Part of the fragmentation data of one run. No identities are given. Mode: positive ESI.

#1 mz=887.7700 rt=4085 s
576.5984 | 883; 577.5210 | 1008; 591.5418 | 1387; 603.5496 | 2661; 605.5574 | 3118; 607.5935 | 697; 617.4798 | 1404; 827.7676 | 866; 869.9963 | 2430; 870.7572 | 10000

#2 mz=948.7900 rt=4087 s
599.5865 | 555; 600.5610 | 1515; 601.5591 | 1479; 605.6128 | 1140; 619.5881 | 1059; 621.6328 | 578; 649.5903 | 806; 650.5657 | 2196; 651.5768 | 2351; 931.8442 | 10000

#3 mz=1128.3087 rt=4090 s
149.0442 | 7764; 221.0835 | 10000; 225.0421 | 7319; 239.0940 | 4741; 281.0500 | 5552; 285.0087 | 3770; 299.0609 | 7485; 341.0167 | 4880; 355.0688 | 9790; 359.0273 | 8325

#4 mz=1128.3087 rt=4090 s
149.0443 | 7065; 221.0835 | 8760; 225.0420 | 6431; 239.0940 | 3894; 281.0502 | 4824; 285.0085 | 3948; 299.0607 | 6860; 341.0167 | 4670; 355.0686 | 10000; 359.0273 | 7739

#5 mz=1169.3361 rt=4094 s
781.6117 | 6680; 862.7876 | 5493; 1026.3433 | 4729; 1027.1954 | 3828; 1075.7885 | 3762; 1108.4097 | 7529; 1110.0854 | 10000; 1111.4238 | 5840; 1152.4125 | 7930; 1153.3715 | 6606

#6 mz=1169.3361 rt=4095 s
695.3969 | 1287; 883.6505 | 1241; 1009.2133 | 1659; 1039.3668 | 1272; 1109.0988 | 2465; 1112.2136 | 1414; 1130.0072 | 1367; 1133.4269 | 2034; 1151.2443 | 10000; 1152.1777 | 3660

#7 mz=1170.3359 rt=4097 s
524.2690 | 2130; 597.3843 | 2281; 702.0394 | 1940; 785.5359 | 1926; 846.6191 | 3254; 1073.0732 | 2100; 1081.0833 | 3057; 1112.1638 | 2646; 1154.3846 | 10000; 1155.0967 | 2573

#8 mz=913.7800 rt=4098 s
602.5471 | 461; 613.5117 | 401; 614.5126 | 450; 616.5306 | 840; 853.7863 | 547; 878.6753 | 631; 896.1476 | 2252; 896.8107 | 10000

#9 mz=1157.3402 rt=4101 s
355.0894 | 4990; 429.1899 | 3779; 547.3378 | 2952; 759.6021 | 2922; 1073.5386 | 3323; 1100.1102 | 4487; 1113.2269 | 5049; 1114.0267 | 3965; 1140.2799 | 10000; 1141.0468 | 3438

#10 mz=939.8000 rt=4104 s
391.2685 | 1564; 641.4686 | 1909; 657.7369 | 2035; 659.7772 | 2149; 878.0167 | 1353; 879.7421 | 6126; 880.8481 | 2097; 921.1719 | 1305; 922.0087 | 10000; 922.9526 | 2609

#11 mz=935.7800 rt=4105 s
588.4390 | 666; 601.6010 | 1077; 602.5219 | 2482; 636.6183 | 1483; 637.5704 | 903; 638.5892 | 1635; 650.5753 | 846; 875.7604 | 651; 917.8641 | 1201; 918.8195 | 10000

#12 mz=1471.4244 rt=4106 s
599.5022 | 1206; 681.2931 | 1475; 873.4761 | 5537; 879.5505 | 1384; 979.4609 | 1553; 1199.3315 | 1852; 1380.2627 | 2014; 1413.4202 | 1495; 1422.1107 | 7319; 1423.3066 | 10000

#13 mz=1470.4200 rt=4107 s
741.6705 | 613; 887.6500 | 541; 903.1809 | 746; 977.4016 | 526; 1149.4978 | 475; 1199.2371 | 975; 1389.0841 | 418; 1420.7883 | 2462; 1421.4966 | 10000; 1452.3143 | 1313

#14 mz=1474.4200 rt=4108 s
601.5519 | 1880; 873.6766 | 1316; 875.5116 | 3628; 899.9043 | 543; 1164.0752 | 569; 1201.3124 | 955; 1203.4475 | 1179; 1305.4114 | 806; 1423.8385 | 684; 1425.3829 | 10000

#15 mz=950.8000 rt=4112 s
601.5261 | 1963; 602.5646 | 3372; 603.5665 | 6690; 604.5533 | 7482; 605.6133 | 4541; 623.5128 | 1438; 651.5522 | 1800; 671.6563 | 1558; 932.7911 | 1872; 933.8274 | 10000

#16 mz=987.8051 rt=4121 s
605.6453 | 2684; 825.9149 | 3017; 883.7749 | 2070; 902.8784 | 7924; 927.9028 | 2470; 929.8336 | 2909; 943.0303 | 2122; 956.0156 | 3586; 969.1754 | 2146; 969.9258 | 10000

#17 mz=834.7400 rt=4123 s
536.6053 | 2756; 537.5337 | 3442; 560.5221 | 4016; 561.5324 | 3872; 563.5402 | 3535; 575.5285 | 4995; 576.5789 | 7041; 577.5668 | 8843; 816.8517 | 3076; 817.7688 | 10000

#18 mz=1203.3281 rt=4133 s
149.0442 | 9102; 221.0833 | 10000; 225.0421 | 9077; 239.0941 | 4958; 281.0500 | 5298; 285.0083 | 4370; 299.0606 | 9385; 341.0166 | 5581; 355.0685 | 7769; 359.0274 | 8403

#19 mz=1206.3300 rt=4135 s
281.0474 | 4810; 326.9198 | 3911; 340.9803 | 4617; 355.0241 | 4768; 356.0479 | 4678; 357.1154 | 7446; 429.0519 | 9585; 430.1630 | 10000; 431.0814 | 7554; 505.1237 | 4519

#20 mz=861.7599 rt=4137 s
549.5833 | 2319; 561.5018 | 1207; 564.6561 | 2458; 574.0258 | 1035; 576.6078 | 1619; 601.5547 | 1016; 602.6440 | 1288; 606.5465 | 1155; 843.9478 | 1693; 844.8314 | 10000

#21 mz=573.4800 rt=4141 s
135.0706 | 1635; 237.1720 | 5503; 245.1995 | 2781; 263.1979 | 7119; 311.2586 | 3523; 319.2489 | 10000; 337.2532 | 2778; 481.4482 | 1924; 499.4430 | 5312; 517.4791 | 5830

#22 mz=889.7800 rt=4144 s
575.6141 | 2830; 589.5573 | 2316; 590.4861 | 4861; 591.6868 | 2515; 592.5723 | 2023; 616.5909 | 2722; 618.6163 | 6421; 854.8096 | 2969; 872.1794 | 2303; 872.8702 | 10000

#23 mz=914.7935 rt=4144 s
575.5376 | 1097; 616.5204 | 1547; 619.6228 | 1321; 633.7078 | 754; 855.7333 | 1077; 856.9052 | 945; 880.7384 | 818; 897.1086 | 764; 897.9337 | 2489; 898.8431 | 10000

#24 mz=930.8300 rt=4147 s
601.5488 | 1399; 615.7030 | 1814; 617.4548 | 1151; 633.6735 | 1028; 673.6714 | 942; 885.9181 | 892; 895.9515 | 2479; 912.9796 | 2344; 913.9348 | 2849; 930.8372 | 10000

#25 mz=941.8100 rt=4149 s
575.5952 | 1301; 576.5924 | 1069; 577.5872 | 768; 601.5771 | 945; 685.6731 | 1554; 783.3788 | 1113; 881.9591 | 1323; 882.9033 | 1658; 923.8361 | 10000; 924.9991 | 1956

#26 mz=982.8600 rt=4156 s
481.5418 | 1196; 575.6583 | 1436; 600.6393 | 1759; 602.6660 | 2634; 699.9731 | 1568; 700.8855 | 1186; 922.9305 | 1476; 941.0715 | 1304; 964.9930 | 10000; 965.8862 | 3197

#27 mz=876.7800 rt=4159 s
576.5178 | 1819; 577.5526 | 2161; 578.5525 | 2242; 579.5516 | 2064; 597.5282 | 1915; 601.5421 | 1326; 602.5508 | 2296; 603.5443 | 2068; 621.5255 | 1683; 859.8231 | 10000

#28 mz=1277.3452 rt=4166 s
281.0598 | 3782; 341.0154 | 4004; 355.1040 | 10000; 356.0754 | 4199; 357.1056 | 3877; 429.0801 | 8877; 430.1286 | 4153; 431.1058 | 3137; 503.1100 | 6030; 504.1842 | 3538

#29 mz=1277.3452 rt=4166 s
280.9545 | 3975; 324.9913 | 1365; 341.0561 | 3860; 342.0447 | 1962; 354.9963 | 9883; 356.0273 | 3940; 429.0858 | 10000; 430.1396 | 3809; 503.0035 | 4705; 504.0540 | 3774

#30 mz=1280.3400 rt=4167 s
281.0048 | 4270; 341.0703 | 4041; 355.0415 | 9087; 356.0269 | 9536; 357.0536 | 7222; 429.0978 | 6143; 430.1058 | 7148; 431.0868 | 10000; 503.1281 | 4136; 505.1079 | 4978

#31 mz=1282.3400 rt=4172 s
283.0593 | 4487; 355.0480 | 6235; 355.9933 | 5420; 357.0541 | 10000; 358.0314 | 5312; 430.1497 | 5176; 431.1093 | 8916; 433.1364 | 3928; 505.1774 | 4663; 506.2863 | 4250

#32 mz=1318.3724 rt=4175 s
797.7798 | 3916; 939.1133 | 5503; 941.9424 | 4912; 1222.4150 | 4250; 1260.3423 | 5244; 1262.2717 | 3643; 1263.4835 | 10000; 1287.5020 | 3740; 1290.6697 | 3391; 1302.3461 | 5918

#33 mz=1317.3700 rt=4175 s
465.3135 | 3972; 895.9231 | 10000; 1003.5232 | 5119; 1060.5338 | 5168; 1161.8744 | 5003; 1166.2896 | 6814; 1256.2080 | 5815; 1258.1315 | 5883; 1266.1763 | 5525; 1300.6123 | 6638

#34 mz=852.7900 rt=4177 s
551.5379 | 7739; 552.5538 | 9175; 553.5226 | 6255; 571.4769 | 4858; 577.5953 | 5625; 578.5564 | 9243; 579.5745 | 10000; 580.6199 | 9556; 581.5700 | 4880; 835.8904 | 5957

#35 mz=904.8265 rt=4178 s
599.5383 | 410; 600.5433 | 833; 601.5568 | 349; 621.5406 | 407; 622.5681 | 730; 623.5492 | 490; 647.5807 | 532; 648.5752 | 1494; 649.5450 | 852; 904.8212 | 10000

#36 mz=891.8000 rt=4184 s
576.6265 | 2956; 591.6088 | 4803; 592.5491 | 10000; 609.6686 | 6304; 611.5854 | 8302; 620.5723 | 4531; 621.5887 | 4554; 623.5873 | 6008; 873.8600 | 2827; 874.9008 | 8331

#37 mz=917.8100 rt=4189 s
576.6900 | 6300; 602.6515 | 4931; 603.6521 | 4561; 617.6425 | 5523; 618.6229 | 8925; 858.8405 | 4684; 872.8436 | 4227; 883.0027 | 4383; 899.9203 | 8279; 900.9420 | 10000

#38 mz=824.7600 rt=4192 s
524.5085 | 2277; 525.5089 | 2106; 549.5583 | 2102; 550.5554 | 8271; 551.5379 | 10000; 552.5319 | 2634; 553.5279 | 2607; 578.5647 | 2634; 579.5702 | 3447; 807.8115 | 1299

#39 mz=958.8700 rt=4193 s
549.6997 | 1226; 575.5648 | 1766; 576.6320 | 1252; 577.6591 | 1194; 578.5576 | 1738; 898.7740 | 1232; 913.9423 | 2285; 940.9915 | 3630; 942.0004 | 1470; 958.8765 | 10000

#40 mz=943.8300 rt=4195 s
575.6474 | 2751; 604.6864 | 1599; 615.7152 | 2241; 661.7029 | 3054; 687.7490 | 3176; 883.9402 | 1934; 884.9718 | 2468; 925.9106 | 5278; 926.9259 | 2581; 943.8177 | 10000

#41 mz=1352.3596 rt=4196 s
340.9500 | 4775; 341.9666 | 3318; 355.0161 | 9395; 355.9886 | 6514; 357.0151 | 4272; 429.0706 | 10000; 430.0739 | 7817; 431.0664 | 5830; 503.0620 | 3079; 505.1404 | 3062

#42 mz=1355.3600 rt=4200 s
500.3477 | 6674; 862.1244 | 6113; 949.2909 | 6019; 1100.3734 | 3880; 1102.9706 | 8549; 1174.1007 | 3090; 1175.4968 | 4198; 1251.2517 | 3254; 1322.2631 | 4181; 1337.5087 | 10000

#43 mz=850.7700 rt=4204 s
550.5430 | 1316; 551.5297 | 2443; 552.5521 | 3801; 553.5450 | 3655; 575.5538 | 2119; 576.5526 | 8032; 577.5369 | 10000; 578.5464 | 1689; 579.5631 | 1766; 833.8032 | 1270

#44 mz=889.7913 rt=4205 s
589.5584 | 4790; 590.5566 | 10000; 591.5364 | 1810; 592.5494 | 4565; 601.5505 | 4348; 602.5696 | 7383; 604.5664 | 1918; 618.5894 | 1674; 871.8143 | 1504; 872.8390 | 6797

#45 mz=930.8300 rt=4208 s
600.5723 | 1235; 602.6926 | 1202; 603.6189 | 1246; 606.6285 | 1427; 630.6779 | 2551; 631.6869 | 2111; 632.7753 | 1606; 895.9847 | 1447; 912.9523 | 1237; 913.9186 | 10000

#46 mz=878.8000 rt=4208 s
577.5588 | 5283; 578.5809 | 7256; 579.5654 | 7773; 580.5587 | 5864; 581.6088 | 3091; 603.5989 | 5122; 604.5847 | 7896; 605.5840 | 6021; 623.5704 | 3428; 861.8558 | 10000

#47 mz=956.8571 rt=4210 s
627.4988 | 892; 628.6599 | 758; 646.5258 | 624; 672.6438 | 2035; 673.6492 | 759; 674.7374 | 1654; 700.7384 | 750; 938.9474 | 1498; 939.8240 | 1237; 956.8524 | 10000

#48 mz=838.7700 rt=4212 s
538.5658 | 4414; 539.5747 | 3315; 551.5849 | 2024; 552.5892 | 2019; 563.6083 | 3186; 564.5938 | 10000; 565.5797 | 9111; 578.6068 | 4429; 579.5943 | 4563; 821.8119 | 2177

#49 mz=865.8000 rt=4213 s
525.5123 | 6188; 527.5248 | 10000; 564.5839 | 5057; 565.5732 | 9363; 566.5632 | 7530; 578.5653 | 4610; 579.5796 | 5748; 591.5853 | 6664; 592.5823 | 5884; 848.8223 | 5029

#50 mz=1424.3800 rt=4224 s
325.1159 | 3679; 341.2162 | 2144; 355.1303 | 7231; 429.1982 | 10000; 503.2411 | 4497; 1152.3196 | 2571; 1338.5248 | 2120; 1364.7542 | 1960; 1388.4646 | 1499; 1394.0781 | 2927

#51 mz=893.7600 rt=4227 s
589.5796 | 1127; 591.6509 | 1005; 597.5521 | 2245; 609.5690 | 1286; 611.5663 | 10000; 613.5835 | 5281; 623.5630 | 5986; 625.6196 | 4617; 637.5782 | 2821; 876.9445 | 1094

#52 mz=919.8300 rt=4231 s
603.5422 | 2054; 619.6439 | 1906; 620.5244 | 2176; 623.5371 | 6557; 625.5862 | 1894; 637.6370 | 9022; 639.5869 | 10000; 663.6966 | 1719; 901.8243 | 2742; 902.9307 | 3390

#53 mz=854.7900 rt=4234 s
552.5652 | 1400; 553.5623 | 2856; 554.5446 | 3721; 555.5514 | 2198; 578.5847 | 2698; 579.5985 | 7778; 580.5697 | 10000; 581.5731 | 7524; 599.5494 | 3062; 837.8927 | 1249

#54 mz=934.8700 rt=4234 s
591.5162 | 5688; 617.6270 | 4191; 619.6210 | 10000; 633.5985 | 6846; 635.5815 | 6412; 678.6384 | 5522; 871.7736 | 6415; 899.8708 | 6022; 916.8378 | 8176; 917.8649 | 6835

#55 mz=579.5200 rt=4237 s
239.1846 | 5666; 240.1837 | 4500; 247.2297 | 2205; 248.1960 | 2453; 265.2108 | 9109; 266.2076 | 10000; 267.2146 | 2643; 321.2649 | 1433; 322.2624 | 1805; 504.5259 | 1653

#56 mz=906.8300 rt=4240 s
603.6124 | 1150; 604.6183 | 2566; 605.5939 | 6670; 606.6147 | 10000; 607.6115 | 6069; 625.5726 | 3091; 633.6915 | 413; 888.9160 | 500; 889.9069 | 3218

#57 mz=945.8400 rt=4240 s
351.2853 | 4433; 577.6384 | 9212; 604.6729 | 6452; 618.5876 | 8499; 663.7422 | 7257; 689.6398 | 4279; 900.9932 | 4179; 903.8751 | 3550; 911.0145 | 5308; 927.9080 | 10000

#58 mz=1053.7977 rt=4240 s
429.2108 | 1028; 503.1026 | 1343; 577.7109 | 1047; 797.9316 | 1686; 939.9767 | 1090; 993.7114 | 2893; 1018.0385 | 1541; 1035.2325 | 4021; 1036.2102 | 10000; 1037.3757 | 2101

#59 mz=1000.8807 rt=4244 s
603.6932 | 1575; 619.5399 | 1287; 881.9198 | 1878; 938.0999 | 2014; 939.2053 | 1251; 940.9655 | 1706; 955.9337 | 1979; 965.1581 | 1989; 982.9706 | 10000; 983.8733 | 1519

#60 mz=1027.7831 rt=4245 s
881.9183 | 3699; 954.1932 | 1427; 967.7812 | 2457; 969.9467 | 1813; 982.9409 | 1302; 984.2660 | 1573; 997.9861 | 1850; 1009.1847 | 4514; 1010.0187 | 10000; 1010.8030 | 1855

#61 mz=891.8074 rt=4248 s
576.6055 | 880; 591.5685 | 5723; 592.5671 | 10000; 594.5944 | 516; 603.5387 | 2396; 604.5582 | 5889; 618.6422 | 1046; 620.5569 | 429; 873.9332 | 505; 874.8333 | 2333

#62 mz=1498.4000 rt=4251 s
327.1436 | 1953; 341.0073 | 3606; 355.1126 | 7812; 429.0747 | 10000; 503.0344 | 6489; 577.1727 | 1831; 903.8719 | 1456; 1172.3811 | 1456; 1304.8391 | 2106; 1466.4097 | 2556

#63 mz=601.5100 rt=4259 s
245.1982 | 2745; 247.1934 | 1873; 263.1931 | 6201; 265.1997 | 6765; 319.2317 | 10000; 337.2247 | 2179; 339.2818 | 4905; 509.5114 | 2355; 527.5175 | 6217; 545.5070 | 6380

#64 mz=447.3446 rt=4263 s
99.0923 | 1575; 141.0448 | 6655; 148.9259 | 658; 289.0127 | 10000; 307.1524 | 3250

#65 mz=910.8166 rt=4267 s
107.0854 | 2303; 175.0014 | 2703; 184.0718 | 3605; 604.5216 | 2741; 606.5358 | 2758; 628.5257 | 3055; 647.4564 | 2378; 654.6160 | 10000; 663.3885 | 2289; 689.0875 | 2179

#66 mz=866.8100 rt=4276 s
551.5604 | 2751; 564.5963 | 1696; 565.5815 | 3184; 566.6033 | 3462; 567.5812 | 3911; 578.5795 | 3926; 579.5917 | 5405; 592.6100 | 5444; 593.6002 | 10000; 849.8379 | 1560

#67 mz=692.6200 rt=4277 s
369.3800 | 3980; 370.4103 | 9647; 371.3521 | 5052; 549.6564 | 674; 632.6548 | 782; 647.6356 | 1371; 656.9297 | 906; 657.6394 | 1168; 674.4420 | 5522; 675.6740 | 10000

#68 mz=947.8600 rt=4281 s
618.5979 | 2500; 619.6847 | 2294; 620.7002 | 3788; 621.6367 | 3004; 632.7574 | 3731; 648.7530 | 3287; 665.7193 | 4486; 912.8319 | 2298; 929.8595 | 10000; 930.9760 | 4630

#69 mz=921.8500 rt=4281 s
151.0672 | 1514; 166.1445 | 1772; 184.0725 | 10000; 424.6553 | 1758; 589.1533 | 1575; 617.5470 | 4739; 619.5659 | 1927; 623.4971 | 3306; 639.5321 | 4386; 891.6766 | 1535

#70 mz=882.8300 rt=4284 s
579.5383 | 5996; 580.5505 | 10000; 581.5592 | 8657; 582.5598 | 5566; 583.5454 | 2634; 599.5020 | 2883; 607.5911 | 5039; 608.5741 | 7554; 609.5526 | 6133; 627.5859 | 2749

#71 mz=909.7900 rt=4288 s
605.5964 | 1446; 606.5750 | 890; 607.5689 | 1345; 608.6113 | 1462; 609.6160 | 1076; 625.5454 | 6962; 626.6544 | 701; 627.5538 | 10000; 628.5371 | 1015; 653.5693 | 912

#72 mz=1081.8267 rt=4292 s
928.3944 | 481; 1006.1211 | 572; 1008.3536 | 509; 1022.0948 | 1405; 1023.2925 | 649; 1024.2375 | 471; 1046.2344 | 1183; 1063.2030 | 4775; 1064.1370 | 10000; 1065.1727 | 1799

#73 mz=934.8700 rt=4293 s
605.5568 | 3958; 606.6395 | 6563; 607.6251 | 3386; 632.5656 | 3137; 633.6968 | 8924; 634.6636 | 7242; 635.6509 | 6914; 653.7479 | 2596; 916.9843 | 3372; 917.9073 | 10000

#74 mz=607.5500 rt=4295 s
247.2596 | 2581; 248.2409 | 2413; 265.2584 | 10000; 266.2615 | 9967; 267.2544 | 6681; 268.2614 | 3823; 322.2998 | 1778; 341.3584 | 1554; 342.3446 | 2116; 532.5881 | 2100

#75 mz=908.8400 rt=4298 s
604.6224 | 2024; 605.5967 | 5474; 606.6056 | 8706; 607.6052 | 10000; 608.6001 | 8701; 609.6025 | 5762; 610.6074 | 1074; 625.5743 | 4878; 627.5608 | 5322; 891.8843 | 2476

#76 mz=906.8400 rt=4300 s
603.5804 | 1915; 604.6497 | 7466; 605.6201 | 10000; 606.6151 | 9009; 607.6063 | 9697; 608.6322 | 1339; 609.6166 | 1318; 632.6243 | 420; 633.6339 | 677; 889.8868 | 2382

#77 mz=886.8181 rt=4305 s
537.5891 | 3354; 563.5735 | 1971; 601.5885 | 2903; 602.6174 | 1772; 603.6111 | 3381; 604.6528 | 1664; 613.7098 | 2045; 629.6039 | 2106; 868.9681 | 2695; 869.8802 | 10000

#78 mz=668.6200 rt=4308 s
311.2472 | 1113; 369.3349 | 4214; 370.3363 | 10000; 371.3353 | 7222; 551.4020 | 429; 587.4319 | 428; 605.5924 | 829; 623.5422 | 555; 650.5285 | 2100; 651.5766 | 2046

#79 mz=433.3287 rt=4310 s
99.1052 | 1562; 127.0854 | 6104; 141.0999 | 7095; 148.9666 | 2144; 275.1099 | 10000; 289.1599 | 8511; 293.2224 | 2430; 307.1759 | 2874; 320.9967 | 2805; 322.9512 | 2196

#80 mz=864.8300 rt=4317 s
537.6493 | 4377; 563.5947 | 10000; 564.6687 | 2847; 565.5859 | 7310; 577.5571 | 8843; 590.6212 | 1829; 591.5795 | 9043; 605.6759 | 1489; 846.7899 | 1561; 847.8950 | 4314

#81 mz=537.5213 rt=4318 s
141.1487 | 1171; 225.1689 | 2598; 263.2103 | 2285; 281.1583 | 6621; 282.0088 | 2321; 297.2179 | 2238; 504.1505 | 4092; 519.5526 | 4275; 520.1815 | 10000; 521.1248 | 1171

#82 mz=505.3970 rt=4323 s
281.1636 | 1017; 445.4052 | 591; 446.8702 | 544; 447.5060 | 620; 459.7906 | 641; 460.5022 | 1034; 461.4854 | 413; 469.5522 | 784; 487.4349 | 10000; 488.4479 | 1398

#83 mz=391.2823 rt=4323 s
113.0977 | 3269; 148.9331 | 9961; 166.9432 | 2061; 260.9936 | 2365; 279.0849 | 10000; 373.2848 | 1104

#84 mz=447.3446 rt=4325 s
99.0846 | 1464; 141.0879 | 6665; 149.0239 | 496; 289.0829 | 10000; 307.1577 | 3164

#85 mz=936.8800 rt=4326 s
606.6028 | 5103; 607.6053 | 7295; 608.5814 | 6343; 609.6216 | 3794; 633.6222 | 5049; 634.5985 | 8853; 635.6044 | 10000; 636.6342 | 6772; 637.6731 | 5020; 919.8867 | 6958

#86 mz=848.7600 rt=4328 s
549.5301 | 5186; 551.5308 | 2705; 574.8207 | 440; 575.5370 | 10000; 576.5109 | 479; 577.5303 | 5317; 603.5474 | 1270; 831.7576 | 1891

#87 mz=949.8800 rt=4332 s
603.6979 | 2528; 604.6846 | 6522; 606.6630 | 4023; 611.7474 | 3780; 620.6442 | 3422; 649.6663 | 3751; 650.6259 | 2421; 667.6553 | 3236; 931.8768 | 8936; 932.9581 | 10000

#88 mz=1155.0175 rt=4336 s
575.5276 | 3687; 577.5333 | 1954; 601.5433 | 7241; 603.5690 | 2742; 855.8632 | 10000; 857.8199 | 4216; 881.8806 | 7520; 883.9131 | 1912; 1137.4242 | 2581; 1138.1002 | 2306

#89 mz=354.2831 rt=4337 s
103.0840 | 10000; 175.0340 | 7041; 336.3878 | 720; 337.2040 | 3020

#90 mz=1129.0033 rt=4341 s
573.5338 | 1497; 575.5015 | 5815; 577.5088 | 2108; 601.6392 | 1401; 603.6781 | 1859; 827.8396 | 1219; 829.8046 | 3574; 831.8853 | 1650; 855.7832 | 10000; 1111.2917 | 1594

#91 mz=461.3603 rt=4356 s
85.0810 | 2152; 99.0897 | 2568; 141.0390 | 5747; 148.9510 | 915; 155.0800 | 4771; 289.0369 | 10000; 303.0583 | 7891; 307.1893 | 3159; 321.1452 | 2515; 443.3984 | 2058

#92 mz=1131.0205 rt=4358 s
549.5483 | 1177; 575.5102 | 3010; 577.5090 | 7246; 601.6073 | 1294; 603.5097 | 3110; 829.8635 | 1035; 831.7284 | 5864; 857.7996 | 10000; 1113.2495 | 993; 1114.0925 | 847

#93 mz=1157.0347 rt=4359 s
575.6622 | 2729; 577.5927 | 5078; 601.5854 | 4001; 603.5898 | 6753; 855.7975 | 1796; 857.8223 | 10000; 859.7952 | 1172; 883.8578 | 6519; 885.9351 | 903; 1139.3584 | 1033

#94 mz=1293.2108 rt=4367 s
1039.8815 | 1316; 1041.8794 | 4479; 1081.9668 | 1577; 1219.2994 | 1280; 1230.4408 | 2033; 1233.4352 | 3641; 1247.3774 | 1734; 1257.2487 | 3979; 1258.5020 | 1270; 1275.3287 | 10000

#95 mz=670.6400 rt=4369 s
370.3117 | 1307; 523.5737 | 1273; 555.5754 | 1232; 589.5604 | 1618; 607.5266 | 2406; 610.4572 | 1177; 612.4701 | 1320; 635.6486 | 2139; 652.5961 | 10000; 653.4996 | 4585

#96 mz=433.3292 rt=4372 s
85.1167 | 3010; 127.0636 | 5864; 141.0655 | 6445; 148.9855 | 1796; 275.0581 | 8623; 289.1067 | 10000; 293.1593 | 2534; 307.1349 | 2793; 320.8974 | 3125; 322.9208 | 2231

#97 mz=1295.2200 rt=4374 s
1041.0046 | 2005; 1042.0190 | 1607; 1042.8566 | 5073; 1043.8875 | 1868; 1207.4562 | 2213; 1233.5980 | 1197; 1235.1931 | 3774; 1250.1848 | 1562; 1259.3237 | 1420; 1277.3795 | 10000

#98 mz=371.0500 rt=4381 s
116.9676 | 2001; 195.0350 | 10000; 268.9485 | 950; 310.9956 | 759; 329.0063 | 576

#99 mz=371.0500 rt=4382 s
147.0941 | 1770; 161.1019 | 1361; 194.9687 | 2258; 244.2290 | 1891; 259.1715 | 2783; 260.1883 | 1511; 288.3412 | 1422; 329.0328 | 10000; 353.2520 | 2612; 355.0657 | 9380

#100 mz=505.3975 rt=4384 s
442.2949 | 764; 445.4734 | 1346; 446.4789 | 663; 459.3473 | 762; 460.2606 | 1942; 463.3810 | 773; 469.4239 | 846; 487.3483 | 10000; 488.2726 | 2915; 497.1620 | 893

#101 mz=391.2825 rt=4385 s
113.0852 | 3123; 148.9786 | 9824; 167.0197 | 2269; 261.0362 | 2223; 279.1252 | 10000; 279.7546 | 473; 373.2978 | 1432

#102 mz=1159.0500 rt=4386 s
575.5767 | 930; 577.5895 | 6841; 579.6317 | 746; 601.5828 | 1153; 603.5359 | 10000; 605.5646 | 3188; 857.7377 | 4016; 859.7946 | 8037; 885.8530 | 6826; 1141.3425 | 1460

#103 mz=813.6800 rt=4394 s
183.9768 | 10000; 628.5759 | 1663; 753.9480 | 514; 794.9535 | 846; 795.7743 | 4666; 796.5919 | 742

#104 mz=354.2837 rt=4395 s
103.0681 | 10000; 175.0710 | 7109; 337.2567 | 2856

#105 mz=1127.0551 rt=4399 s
407.9301 | 543; 529.6010 | 523; 577.6541 | 531; 954.0852 | 495; 1028.1930 | 627; 1067.1289 | 610; 1091.4016 | 1111; 1108.2717 | 2455; 1109.1598 | 6350; 1110.2014 | 10000

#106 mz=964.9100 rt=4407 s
577.6256 | 3042; 578.5883 | 7900; 579.5769 | 6816; 606.6293 | 2419; 663.7043 | 4392; 664.7228 | 6099; 665.7153 | 6841; 690.7446 | 6997; 691.7148 | 10000; 948.0079 | 2512

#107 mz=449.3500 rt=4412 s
85.1021 | 2961; 141.0515 | 8013; 142.0504 | 6855; 143.0741 | 2112; 289.1222 | 5430; 290.1729 | 9482; 291.1342 | 10000; 308.2389 | 2878; 309.1754 | 3372; 431.3311 | 6304

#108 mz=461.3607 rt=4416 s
99.0884 | 3108; 113.0746 | 663; 141.0722 | 6235; 149.0434 | 951; 155.0703 | 5635; 289.1124 | 10000; 303.0814 | 8428; 307.1990 | 4624; 321.1480 | 3037; 443.3129 | 2288

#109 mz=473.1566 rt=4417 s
103.0751 | 566; 116.9676 | 1947; 195.0350 | 10000; 237.0819 | 3982; 361.1563 | 410; 417.2171 | 848

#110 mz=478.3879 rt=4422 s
433.2754 | 10000; 460.3619 | 1763; 461.2354 | 1084

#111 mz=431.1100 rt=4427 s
98.9839 | 10000; 208.9521 | 4048; 210.9492 | 1996; 320.9177 | 886; 343.0144 | 443; 361.0245 | 612

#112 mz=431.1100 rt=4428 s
125.0274 | 429; 208.9395 | 1295; 211.0054 | 587; 237.0249 | 10000; 318.9107 | 4817; 320.8939 | 9399; 343.0076 | 2062; 371.0955 | 981; 413.1170 | 3367; 414.2690 | 728

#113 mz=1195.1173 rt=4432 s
619.5373 | 536; 817.8512 | 654; 849.8480 | 457; 1176.6099 | 923; 1177.4937 | 1219; 1178.1565 | 10000; 1179.1760 | 451

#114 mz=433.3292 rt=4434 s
127.0411 | 5771; 141.0141 | 5898; 149.0043 | 2081; 275.0690 | 10000; 289.1112 | 8647; 293.1534 | 2742; 307.1837 | 2666; 320.9387 | 3315; 322.9207 | 2717; 415.3394 | 1884

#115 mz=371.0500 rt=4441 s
128.9902 | 895; 146.9725 | 823; 195.0005 | 1196; 241.1327 | 887; 259.1704 | 2905; 295.1170 | 610; 311.0670 | 662; 329.0130 | 6230; 353.2044 | 2445; 355.0718 | 10000

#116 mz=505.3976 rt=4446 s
429.3662 | 401; 431.4456 | 638; 445.3772 | 1049; 447.3206 | 1294; 460.3459 | 1545; 470.5374 | 607; 486.7987 | 1022; 487.4879 | 10000; 488.4026 | 2043; 497.2458 | 1055

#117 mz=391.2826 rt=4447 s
113.1240 | 3232; 149.0011 | 10000; 167.0117 | 2206; 261.1512 | 1597; 279.1310 | 9800; 373.3367 | 986

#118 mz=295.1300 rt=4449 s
123.0079 | 710; 149.0977 | 833; 207.0936 | 792; 235.0973 | 1479; 237.0280 | 4514; 249.1803 | 646; 253.0845 | 880; 259.1569 | 1425; 277.1667 | 10000; 278.1377 | 903

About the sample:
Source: Mus musculus
Instrument: LTQ Orbitrap Velos
Preparation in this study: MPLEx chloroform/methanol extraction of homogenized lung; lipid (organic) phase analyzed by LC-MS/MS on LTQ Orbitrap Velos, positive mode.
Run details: method: lipidomics LC-MS/MS positive mode, LTQ Orbitrap Velos; time: 1 days; material: lung
Project: Mouse lung lipidome response to a wild type infectious clone of H7N9 Influenza virus and mutants
Tags: omics, lipidomics, H7N9
Accession: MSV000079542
